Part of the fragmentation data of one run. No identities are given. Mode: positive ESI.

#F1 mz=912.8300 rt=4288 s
strong (>30%): 283.0146 627.7118 628.6874 630.5983 652.5490 655.6156 656.5710 895.9194
medium (5-30%): 546.5599 574.6030 602.6489 634.7299 651.5509 684.6989

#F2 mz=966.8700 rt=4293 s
strong (>30%): 620.6828 621.7245 950.0050
medium (5-30%): 619.7225 636.7402 653.6166 665.7398 666.7994 682.7431 683.7838 709.9096 831.2141 881.7045 907.2915

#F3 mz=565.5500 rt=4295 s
strong (>30%): 183.1918 253.2418 281.2172 297.2411 309.3565
medium (5-30%): 127.1357 141.1711 155.1135 169.1896 197.1232 239.2583 291.2583 308.2929 547.4985

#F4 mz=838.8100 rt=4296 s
strong (>30%): 551.5536 565.5546 653.5716
medium (5-30%): 537.5458 538.5197 539.5684 564.6395 566.5923 579.6377 593.5914 779.5823 821.8190
weak (<5%): 552.5224 780.7141

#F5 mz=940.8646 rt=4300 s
strong (>30%): 923.9423
medium (5-30%): 591.6862 593.7041 594.6790 595.6167 627.5803 641.7050 653.6979 655.6502 656.7809 657.7034 658.9583 855.9547 923.0078

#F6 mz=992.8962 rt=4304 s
strong (>30%): 975.9896
medium (5-30%): 645.7262 647.6510 693.7750
weak (<5%): 651.7162 679.6862 719.6863 721.8443 856.7361 907.7314

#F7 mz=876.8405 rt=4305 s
strong (>30%): 577.5757 603.5940
medium (5-30%): 575.5472 605.6646 859.8293
weak (<5%): 579.5663

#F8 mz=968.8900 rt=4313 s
strong (>30%): 952.0259
medium (5-30%): 619.6721 620.7092 621.7609 641.6683 669.7111 684.7078 685.7208 687.6860 950.9202
weak (<5%): 668.6907 683.7039 712.8779 908.3679

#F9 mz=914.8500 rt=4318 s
strong (>30%): 283.0170 565.6196 628.6580 629.6208 630.6982 631.6544 632.6791 641.6749 654.4490 658.6339 898.0071
medium (5-30%): 601.6423 657.8243 897.2958

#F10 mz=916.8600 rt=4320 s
strong (>30%): 617.6899 632.9525 660.7319 898.7035 899.8597
medium (5-30%): 287.0108 585.4836 603.5222 605.7146 613.6342 631.8441 634.5863 643.5828 647.4655

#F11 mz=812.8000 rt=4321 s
strong (>30%): 627.6125
medium (5-30%): 184.0232 475.3080 538.6583 539.5721 628.6042 632.7384 650.8148 753.6614 794.7008 795.8376
weak (<5%): 236.0930 474.4470 552.7479

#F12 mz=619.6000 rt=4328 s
strong (>30%): 345.3477 363.3721
medium (5-30%): 135.0960 151.0727 165.1436 249.2678 281.2433 289.3020 319.3619 335.4154 336.3790 337.3700 373.4406 601.7556

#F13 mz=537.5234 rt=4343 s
strong (>30%): 225.2413 263.2517 281.2102 519.9792
medium (5-30%): 113.0980 127.1331 141.0524 155.1542 169.1679 282.1290 297.2666 504.1321 505.2170 521.0276

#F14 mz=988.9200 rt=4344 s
strong (>30%): 604.5624 605.5792 688.6623 689.6767 971.9543
medium (5-30%): 603.5635 633.6409 660.7231 661.6786 687.6650 715.7159 717.7717
weak (<5%): 576.5799 577.5668

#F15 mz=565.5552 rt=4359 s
strong (>30%): 253.2453 291.2719 297.3295 309.2385
medium (5-30%): 127.1440 141.0895 155.0890 169.1529 183.1749 197.1586 225.2387 239.1829 281.1915 565.5554

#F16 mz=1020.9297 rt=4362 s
strong (>30%): 673.6846 1003.9576
medium (5-30%): 663.7751 721.8182 1020.9297
weak (<5%): 651.6585 675.0188 675.9028 719.0745 935.7984

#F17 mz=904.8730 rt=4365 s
strong (>30%): 603.5976 605.6836 887.8615
medium (5-30%): 577.6107 604.6249 631.6046
weak (<5%): 287.0092 607.6014 633.5780 817.5938 819.4809

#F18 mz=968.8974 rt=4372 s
strong (>30%): 951.9959
medium (5-30%): 619.7073 622.7581 623.7473 631.1832 640.3439 647.6760 684.6500 950.8690
weak (<5%): 667.0406 669.8394 672.0873 683.5845 713.8213

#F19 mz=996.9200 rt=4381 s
strong (>30%): 979.9442 996.9301
medium (5-30%): 631.6464 647.6614 648.6401 649.7318 667.5480 669.7686 697.8997 715.7886 736.5615 928.7739 962.0966 978.5208

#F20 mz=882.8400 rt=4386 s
strong (>30%): 580.5749 581.5815 608.6132 609.6086
medium (5-30%): 552.5566 553.6334 579.5740 607.6934
weak (<5%): 551.6064

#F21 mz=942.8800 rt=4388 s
strong (>30%): 942.8742
medium (5-30%): 593.7240 636.7146 641.6617 658.7635 685.8138 686.7521 926.0234
weak (<5%): 601.6025 613.5118 631.6222 657.6622 857.8265 924.9213

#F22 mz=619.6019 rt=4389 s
strong (>30%): 345.3511 363.3494 391.3971
medium (5-30%): 135.0822 151.1357 177.1264 179.1458 219.1689 233.1777 247.2174 373.3704
weak (<5%): 149.0702 281.3102 289.2339

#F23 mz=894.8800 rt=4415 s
strong (>30%): 565.6467 607.7142 621.6558
medium (5-30%): 551.4388 564.5580 579.5831 593.6705 594.7034 613.6849 620.7283 635.6766 877.8354
weak (<5%): 566.7028 649.6902

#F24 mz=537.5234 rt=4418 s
strong (>30%): 225.2707 281.2144 520.1563
medium (5-30%): 141.0852 155.1070 169.1576 239.2794 263.2560 282.1578 297.3273 504.1805 505.1819 519.2310 521.1077

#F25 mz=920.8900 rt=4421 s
strong (>30%): 903.8521
medium (5-30%): 577.4978 592.4460 594.8904 607.6384 621.6168 633.7723 647.7599 649.8362 663.9781 668.3618 737.7338 789.6901 835.8416

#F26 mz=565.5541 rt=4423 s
strong (>30%): 155.1189 169.0846 253.2605 281.2936 297.2605 309.3244 565.5580
medium (5-30%): 127.0780 141.1329 183.1523 239.1662 263.3091 291.3298 325.3150

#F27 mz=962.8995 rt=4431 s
strong (>30%): 577.5906 663.6998 689.7009
medium (5-30%): 549.5331 551.5344 579.5691 605.6190 661.6760 717.7490 945.9572
weak (<5%): 633.6879 635.6161

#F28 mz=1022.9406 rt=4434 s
strong (>30%): 675.7785 1005.9940
medium (5-30%): 676.7077 677.8854 721.8485
weak (<5%): 611.5255 625.6575 638.5750 639.7240 664.7773 938.1085 1005.0324 1007.0478

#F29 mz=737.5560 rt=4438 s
strong (>30%): 263.2047 475.3477
medium (5-30%): 301.2578 319.3882 371.3428 425.4850 583.5880 601.5958 613.6478 645.6912 663.5971 701.7128 719.1168 719.8981

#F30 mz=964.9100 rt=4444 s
strong (>30%): 578.5882 579.5771 662.6708 663.7032 664.7103 665.7126 690.7231 691.6956
medium (5-30%): 577.5646 580.5743 581.5635 607.6785 689.7590 948.0848

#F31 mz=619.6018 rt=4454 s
strong (>30%): 345.3951 363.3518 391.4772
medium (5-30%): 191.1709 265.1480 279.3263 281.3022 307.3199 309.3466 319.3973 335.3574 373.3657 601.5515 602.4163

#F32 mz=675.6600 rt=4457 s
strong (>30%): 373.3891 374.3782 375.4131 391.3921 392.3805 393.4033
medium (5-30%): 163.1734 184.1032 307.2341 322.3558 324.3562 401.4501 419.4778 657.6033

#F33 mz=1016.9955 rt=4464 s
strong (>30%): 605.5870 633.6670 689.8021 715.7260 717.7814 743.8491 1000.0982
medium (5-30%): 577.5472 603.6285 631.7416 661.7098 687.6906 714.7851 931.7821

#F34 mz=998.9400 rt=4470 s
strong (>30%): 649.7689 980.6321 981.4749 982.1078
medium (5-30%): 619.6929 629.7023 630.6232 631.5337 671.6733 696.6309 724.9126 914.2396 941.2916 952.6461

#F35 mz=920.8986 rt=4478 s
strong (>30%): 647.6955 903.8876 920.8937
medium (5-30%): 619.3903 635.8505 638.5986 639.5645 649.7723 651.5814 661.5914 664.7493 784.3821 861.8947 893.9651

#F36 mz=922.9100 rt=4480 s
strong (>30%): 551.6140 649.6823
medium (5-30%): 293.2599 537.5839 577.5919 593.9233 621.6940 663.7418 671.8340 837.6900 904.5383 905.6570
weak (<5%): 592.7703 651.8839

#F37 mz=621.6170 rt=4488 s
strong (>30%): 155.1170 169.1171 183.2022 197.1815 211.1624 225.2434 239.2183 297.2645 309.3445 347.3696 365.3973
medium (5-30%): 141.1200 281.2153 603.4074

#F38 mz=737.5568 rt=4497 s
strong (>30%): 263.2461 319.3629 475.4968 613.5983 719.7496
medium (5-30%): 184.1073 401.3668 519.3465 539.4409 557.7352 601.6575 602.5193 663.5614 720.7286

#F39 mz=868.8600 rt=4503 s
strong (>30%): 783.6909
medium (5-30%): 197.1137 235.9936 463.8768 585.6090 586.6580 587.5395 594.6110 595.7580 627.6335 753.6235 781.6350 784.6659 850.7856

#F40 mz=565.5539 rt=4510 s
strong (>30%): 253.2317 281.3306 309.2928
medium (5-30%): 127.0897 141.1760 155.0837 169.2022 183.1945 197.2531 239.1398 291.2696 297.2812 547.4903 548.4794

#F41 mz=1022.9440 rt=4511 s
strong (>30%): 677.7369 1005.9283
medium (5-30%): 311.2261 637.5170 664.0706 735.7563 737.7887 738.8398 740.6979 741.6452 742.9577 777.4968 911.1683 962.9628

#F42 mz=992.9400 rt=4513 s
strong (>30%): 606.5948 607.5908 690.6958 691.7051 692.7225 693.7112 719.7445
medium (5-30%): 578.5620 579.5529 580.5391 605.6072 689.6635 718.7302 975.9760

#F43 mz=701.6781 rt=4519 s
strong (>30%): 373.3719 391.3964 401.4242 419.4494
medium (5-30%): 177.1383 247.2321 275.2226 289.2548 307.3102 323.3630 335.3600 349.3170 363.3518 683.7627

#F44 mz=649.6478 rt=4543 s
strong (>30%): 155.0776 169.1595 183.2003 211.1529 225.2470 239.1932 253.2584 267.3036 281.3150 297.2356 337.3657 375.4623 393.3870 631.5588

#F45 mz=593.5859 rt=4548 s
strong (>30%): 253.2213 291.3222 309.3191 325.3867 575.5089 584.9153 585.5878
medium (5-30%): 127.1076 155.1952 169.1922 183.1859 197.2075 297.2865 576.7636

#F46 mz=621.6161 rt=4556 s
strong (>30%): 155.1109 169.2157 211.1487 225.1799 239.2117 297.3265 309.2724 347.3705 365.3413
medium (5-30%): 141.0703 183.1549 197.1260 253.1972 603.6769

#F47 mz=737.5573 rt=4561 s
strong (>30%): 263.2959 663.6249
medium (5-30%): 184.1720 199.2384 303.3386 475.3188 527.4174 591.7942 601.6296 611.7280 625.5208 677.6099 702.4062 719.6678

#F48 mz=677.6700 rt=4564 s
strong (>30%): 184.1766 375.4564 392.4535 621.4083 659.8058
medium (5-30%): 170.2136 211.2711 247.2526 291.3039 338.3884 369.3877 617.6264 641.6428 660.5193

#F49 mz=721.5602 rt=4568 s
strong (>30%): 184.0594 595.4011 606.4906
medium (5-30%): 185.0757 465.3687 521.6400 575.7406 580.6894 597.6354 598.5858 661.5684 703.4161 704.5999 712.4267

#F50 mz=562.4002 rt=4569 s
strong (>30%): 264.2590 279.1915 475.2453 527.4139 543.6318 544.5913 545.4243 554.0882
medium (5-30%): 189.2233 256.1956 326.3087 367.1756 461.3461 486.6515

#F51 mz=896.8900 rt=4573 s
strong (>30%): 282.9587 551.5171 577.5712 599.5906 601.3727 636.5905 637.6796 781.6628 811.7258 879.8544
medium (5-30%): 565.6835 614.8151 838.0652 878.5790

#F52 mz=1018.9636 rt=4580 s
strong (>30%): 605.5982 633.6517 689.7155 717.7443 719.7627
medium (5-30%): 635.6893 661.6470 663.6641 691.7438 745.8052 1002.1000
weak (<5%): 606.2319 607.6237 933.6848

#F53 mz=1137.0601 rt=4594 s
strong (>30%): 862.8941 863.8682
medium (5-30%): 834.8403 835.8578 861.8421
weak (<5%): 833.8452

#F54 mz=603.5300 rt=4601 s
strong (>30%): 265.2371 341.3182
medium (5-30%): 149.0695 163.0967 247.2031 263.2213 266.2758 319.2751 321.3056 339.3503 347.3808 529.6129 547.6519 585.5551

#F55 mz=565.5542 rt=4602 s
strong (>30%): 281.2249 309.2562 547.5551 548.5377
medium (5-30%): 127.0390 169.1828 183.2234 239.2836 253.1705 263.2770 297.2972 299.2780 310.3659 341.4028

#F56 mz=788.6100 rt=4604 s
strong (>30%): 184.0542
medium (5-30%): 185.0690 603.5705
weak (<5%): 647.6703 729.5854 745.6447 770.8796 771.6550

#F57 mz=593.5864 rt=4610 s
strong (>30%): 183.1662 211.1552 281.3231 309.3238 337.4137 585.1050
medium (5-30%): 141.1608 155.1864 197.2210 239.2566 297.3540 459.1307 575.5125 576.5965

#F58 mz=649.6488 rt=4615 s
strong (>30%): 169.1179 183.2347 197.2463 211.2174 225.2759 239.2105 297.3072 337.3540 393.3959 631.7730 649.6396
medium (5-30%): 155.1735 253.2985 593.6723

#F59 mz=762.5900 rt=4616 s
strong (>30%): 184.0248
medium (5-30%): 185.0158 186.1176 577.6373
weak (<5%): 378.4495 621.5629 744.8018

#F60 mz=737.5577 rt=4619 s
strong (>30%): 263.2585 475.2863 601.5436 663.5676 719.6648
medium (5-30%): 184.1203 185.9955 301.1794 519.3850 596.6025 597.3744 613.6153 677.5613 720.7521

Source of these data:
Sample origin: Homo sapiens
MS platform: LTQ Orbitrap Velos
Study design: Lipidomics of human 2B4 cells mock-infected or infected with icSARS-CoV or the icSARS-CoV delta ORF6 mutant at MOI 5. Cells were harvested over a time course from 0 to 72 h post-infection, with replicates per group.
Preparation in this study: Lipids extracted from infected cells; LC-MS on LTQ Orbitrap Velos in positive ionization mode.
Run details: dose: MOI 5; strain: 2B4; treatment: icSARS-CoV infection; time: 60 h post-infection; material: cells; method: lipidomics, positive ionization, LTQ Orbitrap Velos
Study: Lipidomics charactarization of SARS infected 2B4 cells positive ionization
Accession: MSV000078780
